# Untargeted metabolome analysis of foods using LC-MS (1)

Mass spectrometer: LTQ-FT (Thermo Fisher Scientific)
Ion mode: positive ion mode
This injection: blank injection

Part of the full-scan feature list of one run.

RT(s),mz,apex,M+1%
1101,920.705,2.5e3,-
1105,690.483,4.1e3,-
1107,552.413,3.8e3,-
1107,394.587,2.8e3,-
1108,690.511,5.5e3,-
1108,789.151,3.7e3,-
1108,1380.972,2.9e3,-
1112,424.937,3.1e3,-
1112,394.582,2.6e3,-
1118,690.498,4.1e3,-
1118,613.777,4.0e3,-
1118,789.136,3.3e3,-
1120,424.942,2.6e3,-
1121,690.520,5.9e3,-
1121,613.795,5.3e3,-
1121,552.421,3.2e3,-
1123,613.805,5.7e3,-
1123,552.427,3.8e3,-
1123,424.949,3.1e3,-
1123,325.210,2.8e3,-
1123,1104.822,2.5e3,-
1125,789.177,3.9e3,-
1125,1381.013,3.1e3,-
1127,613.825,4.6e3,-
1127,552.442,2.7e3,-
1129,613.814,5.3e3,-
1129,436.341,4.3e3,-
1129,424.954,2.7e3,-
1138,516.970,4.0e3,-
1140,789.167,3.6e3,-
1142,392.287,2.8e3,-
1144,690.548,5.3e3,-
1144,613.824,4.8e3,-
1149,690.525,5.4e3,-
1149,789.169,3.9e3,-
1151,552.418,2.5e3,-
1151,325.210,2.5e3,-
1153,613.771,4.2e3,-
1153,690.493,3.7e3,-
1153,789.130,3.0e3,-
1155,613.780,2.9e3,-
1157,841.122,2.7e3,-
1164,690.537,5.4e3,-
1164,789.181,3.6e3,-
1164,552.432,3.5e3,-
1164,394.601,3.1e3,-
1168,789.193,3.7e3,-
1170,613.821,4.9e3,-
1170,552.439,3.4e3,-
1171,424.953,2.8e3,-
1171,1381.028,2.7e3,-
1175,1380.993,2.7e3,-
1177,325.210,2.7e3,-
1179,249.206,3.1e3,-
1188,690.532,5.1e3,-
1188,552.424,3.6e3,-
1190,789.145,3.5e3,-
1194,552.410,3.0e3,-
1194,394.584,2.6e3,-
1197,690.550,4.5e3,-
1199,690.541,4.7e3,-
1212,690.574,3.5e3,-
1212,613.845,3.5e3,-
1214,613.831,5.0e3,-
1214,789.205,3.8e3,-
1214,552.450,3.1e3,-
1214,424.964,2.9e3,-
1219,436.341,4.9e3,-
1219,552.433,3.8e3,-
1219,424.952,3.5e3,-
1219,394.598,3.0e3,-
1223,690.538,5.4e3,-
1223,789.193,4.1e3,-
1225,690.560,5.3e3,-
1225,789.208,3.8e3,-
1229,690.553,5.4e3,-
1233,789.182,3.3e3,-
1233,613.801,3.3e3,-
1240,613.786,4.9e3,-
1240,690.502,4.7e3,-
1240,789.140,3.5e3,-
1242,613.778,4.5e3,-
1242,552.402,2.8e3,-
1244,392.287,3.1e3,-
1250,789.181,3.9e3,-
1252,690.570,5.3e3,-
1260,789.188,3.3e3,-
1262,613.818,5.6e3,-
1262,690.544,5.4e3,-
1262,552.436,3.6e3,-
1262,1381.030,2.9e3,-
1262,394.602,2.9e3,-
1262,424.953,2.9e3,-
1262,520.712,2.7e3,-
1267,789.205,2.8e3,-
1269,690.510,2.7e3,-
1276,1380.992,2.6e3,-
1278,690.514,5.3e3,-
1278,424.940,2.9e3,-
1281,552.398,2.7e3,-
